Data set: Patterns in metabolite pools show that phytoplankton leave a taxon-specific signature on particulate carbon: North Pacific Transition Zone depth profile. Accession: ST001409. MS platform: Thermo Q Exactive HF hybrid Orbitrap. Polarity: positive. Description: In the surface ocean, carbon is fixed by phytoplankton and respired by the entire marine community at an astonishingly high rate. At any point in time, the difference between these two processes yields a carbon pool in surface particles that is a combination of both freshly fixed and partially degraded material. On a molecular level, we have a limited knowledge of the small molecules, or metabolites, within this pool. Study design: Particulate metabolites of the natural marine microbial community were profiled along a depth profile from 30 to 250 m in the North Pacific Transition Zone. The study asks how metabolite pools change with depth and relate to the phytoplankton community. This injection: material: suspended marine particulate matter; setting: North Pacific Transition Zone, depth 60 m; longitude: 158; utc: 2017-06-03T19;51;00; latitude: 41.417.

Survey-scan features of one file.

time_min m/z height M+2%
3.12 373.962 6.6e4 -
3.12 243.207 5.7e4 -
3.12 366.210 4.9e4 -
3.12 283.165 4.6e4 -
3.12 288.144 4.1e4 -
3.12 115.050 3.9e4 -
3.12 147.977 3.8e4 -
3.12 187.097 3.5e4 -
3.12 230.118 3.5e4 -
3.12 177.077 3.3e4 -
3.12 106.065 3.2e4 -
3.14 165.077 3.9e4 -
3.14 100.051 3.9e4 -
3.14 165.139 3.4e4 -
3.14 182.129 3.2e4 -
3.15 150.091 3.3e4 -
3.17 299.161 3.5e4 -
3.17 249.123 3.2e4 -
3.18 339.621 6.5e4 -
3.18 281.888 4.2e4 -
3.18 144.102 3.3e4 -
3.20 285.153 6.9e4 -
3.20 256.300 4.9e4 -
3.20 422.184 3.8e4 -
3.20 179.126 3.5e4 -
3.20 189.002 3.4e4 -
3.20 155.107 3.3e4 -
3.20 211.108 3.3e4 -
3.20 259.255 3.3e4 -
3.20 115.095 3.2e4 -
3.20 191.129 3.2e4 -
3.21 167.101 3.4e4 -
3.23 152.118 3.3e4 -
3.24 401.248 1.5e5 -
3.24 353.207 1.1e5 -
3.24 128.071 9.0e4 -
3.24 316.285 4.7e4 -
3.24 434.669 4.3e4 -
3.24 174.103 4.1e4 -
3.24 121.072 3.1e4 -
3.26 276.196 2.4e5 -
3.26 444.867 2.4e5 -
3.26 165.008 1.8e5 -
3.26 213.094 1.3e5 -
3.26 219.899 1.2e5 -
3.26 130.967 1.1e5 -
3.26 312.909 7.8e4 -
3.26 234.912 5.4e4 -
3.26 195.123 5.4e4 -
3.26 132.965 5.3e4 -
3.26 203.139 4.8e4 -
3.26 284.295 4.3e4 -
3.26 217.118 4.3e4 -
3.26 326.925 4.1e4 -
3.26 154.086 3.7e4 -
3.26 140.071 3.6e4 -
3.26 240.123 3.5e4 -
3.26 310.830 3.4e4 -
3.26 230.118 3.4e4 -
3.26 173.128 3.3e4 -
3.27 103.956 2.1e5 -
3.27 458.883 8.9e4 -
3.27 133.105 5.0e4 -
3.27 277.935 3.5e4 -
3.29 192.888 1.6e5 -
3.29 194.886 1.4e5 -
3.29 105.954 9.2e4 -
3.29 456.885 8.9e4 -
3.29 145.979 8.7e4 -
3.29 413.778 8.0e4 -
3.29 411.780 5.3e4 -
3.29 219.124 4.5e4 -
3.29 275.937 3.8e4 -
3.29 113.084 3.8e4 -
3.29 156.138 3.6e4 -
3.31 150.112 2.3e5 -
3.31 315.043 6.9e4 -
3.31 446.865 5.9e4 -
3.31 416.987 5.8e4 -
3.31 328.842 5.3e4 -
3.31 415.776 5.3e4 -
3.31 236.910 4.6e4 -
3.31 150.078 4.5e4 -
3.31 225.087 4.0e4 -
3.31 277.088 3.6e4 -
3.31 308.197 3.3e4 -
3.32 414.989 1.1e5 -
3.32 221.897 9.8e4 -
3.32 332.186 6.2e4 -
3.32 370.186 4.2e4 -
3.32 435.168 3.8e4 -
3.32 118.061 3.1e4 -
3.34 243.134 3.8e4 -
3.35 365.207 2.0e5 -
3.35 339.920 6.1e4 -
3.35 152.057 4.5e4 -
3.35 406.222 4.4e4 -
3.37 91.095 4.0e4 -
3.38 314.908 3.8e4 -
3.38 193.144 3.8e4 -
3.38 136.022 3.6e4 -
3.40 551.210 3.8e4 -
3.40 131.162 3.5e4 -
3.40 388.196 3.4e4 -
3.41 174.149 3.9e4 -
3.43 94.547 4.9e4 -
3.43 158.081 4.4e4 -
3.43 152.118 4.2e4 -
3.43 299.160 3.9e4 -
3.43 161.082 3.3e4 -
3.43 176.093 3.2e4 -
3.43 166.046 3.1e4 -
3.44 124.041 8.2e4 -
3.44 240.171 4.9e4 -
3.46 272.150 3.5e4 -
3.47 318.170 3.6e4 -
3.50 124.044 3.5e4 -
3.52 421.233 3.7e4 -
3.52 214.127 3.2e4 -
3.55 191.129 4.0e4 -
3.56 136.062 1.7e5 -
3.56 89.108 4.2e4 -
3.56 114.055 3.6e4 -
3.56 399.395 3.3e4 -
3.58 178.072 7.1e4 -
3.58 168.065 6.1e4 -
3.58 152.047 5.6e4 -
3.58 119.086 4.1e4 -
3.58 243.134 3.8e4 -
3.58 187.097 3.8e4 -
3.58 432.238 3.7e4 -
3.58 161.096 3.6e4 -
3.58 277.088 3.5e4 -
3.58 230.118 3.3e4 -
3.58 169.108 3.2e4 -
3.59 173.100 7.9e4 -
3.61 116.071 1.7e5 -
3.61 158.096 3.5e4 -
3.63 125.079 1.2e5 -
3.63 150.055 5.6e4 -
3.63 170.078 4.7e4 -
3.63 189.095 3.8e4 -
3.64 170.100 1.6e5 -
3.64 97.084 8.3e4 -
3.64 93.045 5.9e4 -
3.64 189.123 4.6e4 -
3.64 180.088 3.8e4 -
3.64 206.129 3.6e4 -
3.64 212.033 3.2e4 -
3.66 193.002 3.7e4 -
3.67 154.080 2.7e5 -
3.69 313.176 1.9e5 -
3.69 193.134 1.7e5 -
3.69 246.170 6.6e4 -
3.69 308.197 3.7e4 -
3.70 300.144 3.6e4 -
3.73 329.125 4.0e4 -
3.73 230.103 3.5e4 -
3.75 435.167 3.2e4 -
3.75 234.134 3.2e4 -
3.75 98.080 3.2e4 -
3.76 230.248 6.3e4 -
3.76 244.263 4.8e4 -
3.76 133.076 3.5e4 -
3.76 135.092 3.4e4 -
3.76 551.209 3.1e4 -
3.78 311.020 6.1e4 -
3.78 188.128 5.3e4 -
3.78 278.248 3.7e4 -
3.78 262.144 3.6e4 -
3.79 164.101 1.2e5 -
3.79 256.263 3.8e4 -
3.79 166.117 3.6e4 -
3.81 126.055 4.0e4 -
3.81 276.093 3.6e4 -
3.81 242.284 3.6e4 -
3.81 212.895 3.2e4 -
3.81 180.121 3.2e4 -
3.81 123.081 3.1e4 -
3.81 186.222 3.1e4 -
3.82 192.113 5.7e4 -
3.82 121.072 3.5e4 -
3.82 112.059 3.4e4 -
3.82 280.170 3.3e4 -
3.82 209.103 3.2e4 -
3.84 257.164 8.6e4 -
3.84 125.079 3.2e4 -
3.87 362.067 3.9e4 -
3.87 115.095 3.7e4 -
3.88 211.108 3.6e4 -
3.90 157.170 1.1e5 -
3.90 117.102 5.8e4 -
3.90 204.124 4.0e4 -
3.90 211.300 3.5e4 -
3.90 245.150 3.2e4 -
3.91 279.019 3.6e4 -
3.93 150.077 1.0e5 -
3.93 226.108 3.8e4 -
3.93 176.093 3.4e4 -
3.95 100.051 3.4e4 -
3.96 214.126 3.5e4 -
3.98 296.160 4.6e4 -
4.01 112.051 1.8e5 -
4.01 197.129 3.7e4 -
4.04 289.122 6.2e4 -
4.04 329.125 3.9e4 -
4.05 193.134 1.7e5 -
4.05 399.911 9.3e4 -
4.05 206.067 3.7e4 -
4.05 241.003 3.4e4 -
4.05 230.118 3.3e4 -
4.07 167.101 4.1e4 -
4.07 325.139 3.9e4 -
4.07 149.107 3.5e4 -
4.11 354.051 6.1e4 -
4.11 323.175 4.1e4 -
4.13 188.118 3.2e4 -
4.14 60.081 3.6e4 -
4.18 115.087 1.1e5 -
4.18 85.040 1.1e5 -
4.18 114.055 4.0e4 -
4.18 258.170 3.8e4 -
4.21 217.118 6.1e4 -
4.22 215.106 1.1e5 -
4.22 120.102 9.9e4 -
4.22 166.117 3.6e4 -
4.22 388.196 3.2e4 -
4.24 146.093 6.6e4 -
4.24 215.068 4.5e4 -
4.24 421.233 3.2e4 -
4.28 328.202 3.7e4 -
4.30 383.153 1.9e5 -
4.30 127.123 5.9e4 -
4.30 135.102 3.5e4 -
4.31 64.065 3.3e4 -
4.33 177.132 5.0e4 -
4.33 108.056 3.8e4 -
4.34 123.081 3.2e4 -
4.36 223.977 1.5e5 -
4.36 127.033 6.9e4 -
4.36 262.144 3.3e4 -
4.37 115.095 3.5e4 -
4.39 397.912 1.0e5 -
4.42 112.062 3.8e4 -
4.42 173.128 3.6e4 -
4.42 212.895 3.5e4 -
4.44 362.067 3.4e4 -
4.45 180.088 4.0e4 -
4.45 131.162 3.9e4 -
4.45 342.217 3.2e4 -
4.48 269.101 5.1e4 -
4.48 251.985 4.8e4 -
4.48 98.080 3.4e4 -
4.51 177.033 6.1e4 -
4.53 141.047 8.0e4 -
4.53 209.103 4.0e4 -
4.56 124.041 9.5e4 -
4.56 232.154 5.1e4 -
4.57 484.177 1.3e5 -
4.57 579.137 3.5e4 -
4.59 270.109 4.1e4 -
4.59 249.185 3.6e4 -
4.59 166.046 3.5e4 -
4.60 518.084 3.5e4 -
4.60 168.088 3.3e4 -
4.62 156.138 3.3e4 -
4.62 382.200 3.3e4 -
4.63 104.107 3.6e4 -
4.63 211.300 3.6e4 -
4.65 85.051 5.1e4 -
4.65 154.086 3.5e4 -
4.68 286.165 4.9e4 -
4.69 187.097 3.5e4 -
4.69 90.055 3.2e4 -
4.69 210.124 3.2e4 -
4.71 170.081 5.2e4 -
4.71 203.129 3.3e4 -
4.71 227.212 3.3e4 -
4.71 230.103 3.2e4 -
4.73 119.035 5.4e4 -
4.73 299.160 4.0e4 -
4.74 347.150 2.2e5 -
4.74 182.129 4.2e4 -
4.74 196.144 4.1e4 -
4.74 194.093 4.0e4 -
4.74 362.067 4.0e4 -
4.74 432.238 3.8e4 -
4.76 198.112 1.0e5 -
4.76 434.669 4.0e4 -
4.79 386.042 1.1e5 -
4.79 323.175 3.6e4 -
4.79 308.197 3.2e4 -
4.80 180.044 3.8e4 -
4.80 258.108 3.7e4 -
4.80 399.394 3.7e4 -
4.82 137.059 1.7e5 -
4.82 198.079 6.5e4 -
4.83 285.030 9.7e4 -
4.83 288.144 4.7e4 -
4.83 177.077 3.7e4 -
4.83 280.169 3.6e4 -
4.83 348.153 3.4e4 -
4.83 329.125 3.4e4 -
4.85 373.093 2.2e5 -
4.85 447.095 6.0e4 -
4.85 163.087 5.4e4 -
4.85 161.096 3.9e4 -
4.86 239.111 4.2e4 -
4.86 244.133 4.1e4 -
4.86 155.107 3.5e4 -
4.91 132.077 3.7e4 -
4.92 201.113 3.4e4 -
4.95 251.991 1.4e5 -
4.95 167.101 3.4e4 -
4.97 279.159 4.8e4 -
4.97 220.119 4.4e4 -
4.97 476.656 3.6e4 -
4.97 254.139 3.4e4 -
4.97 140.107 3.3e4 -
4.97 399.394 3.1e4 -
4.98 297.160 7.0e4 -
4.98 238.118 3.8e4 -
4.98 184.108 3.6e4 -
4.98 174.112 3.4e4 -
5.00 121.076 3.1e4 -
5.02 100.059 5.2e4 -
5.02 161.082 3.3e4 -
5.02 203.129 3.2e4 -
5.03 319.055 5.2e4 -
5.03 242.284 3.2e4 -
5.05 209.052 3.7e4 -
5.08 311.127 4.6e4 -
5.08 150.091 4.3e4 -
5.08 530.143 3.9e4 -
5.09 422.184 4.3e4 -
5.09 210.124 3.4e4 -
5.09 256.263 3.4e4 -
5.11 300.192 1.3e5 -
5.11 399.911 9.8e4 -
5.11 127.033 6.4e4 -
5.11 269.035 4.0e4 -
5.11 172.097 3.6e4 -
5.11 242.113 3.5e4 -
5.11 154.061 3.5e4 -
5.11 192.138 3.1e4 -
5.12 394.189 5.0e4 -
5.12 374.229 3.8e4 -
5.12 388.197 3.2e4 -
5.14 94.547 4.2e4 -
5.14 225.123 4.0e4 -
5.14 284.295 4.0e4 -
5.14 420.332 3.3e4 -
5.15 206.129 3.5e4 -
5.17 190.957 2.1e5 -
5.17 197.128 4.1e4 -
5.17 176.093 3.4e4 -
5.18 73.077 1.0e5 -
5.18 193.144 4.3e4 -
5.18 169.134 3.4e4 -
5.23 238.107 2.8e5 -
5.23 124.042 7.4e4 -
5.23 185.165 3.7e4 -
5.24 221.095 1.2e5 -
5.24 196.084 5.6e4 -
5.24 274.057 4.1e4 -
5.24 183.113 3.7e4 -
5.28 106.053 3.5e4 -
5.29 210.124 3.2e4 -
5.31 133.084 7.5e4 -
5.31 129.077 6.3e4 -
5.32 182.109 8.0e4 -
5.34 180.096 9.2e4 -
5.34 279.019 3.9e4 -
5.34 121.072 3.5e4 -
5.34 208.119 3.4e4 -
5.34 162.066 3.1e4 -
5.35 134.090 1.6e5 -
5.35 135.097 1.4e5 -
5.35 186.222 3.4e4 -
5.37 397.912 9.7e4 -
5.37 313.143 6.5e4 -
5.37 182.105 4.2e4 -
5.38 365.141 7.0e4 -
5.38 176.035 5.2e4 -
5.38 171.080 4.8e4 -
5.38 204.124 4.3e4 -
5.38 206.129 4.3e4 -
5.38 421.233 4.0e4 -
5.38 423.120 3.9e4 -
5.38 382.200 3.5e4 -
5.38 445.666 3.4e4 -
5.38 161.082 3.3e4 -
5.38 112.059 3.3e4 -
5.40 195.081 2.7e5 -
5.40 188.958 2.4e5 -
5.40 387.123 5.7e4 -
5.40 107.050 5.3e4 -
5.40 329.125 5.2e4 -
5.40 243.134 3.4e4 -
5.40 104.107 3.3e4 -
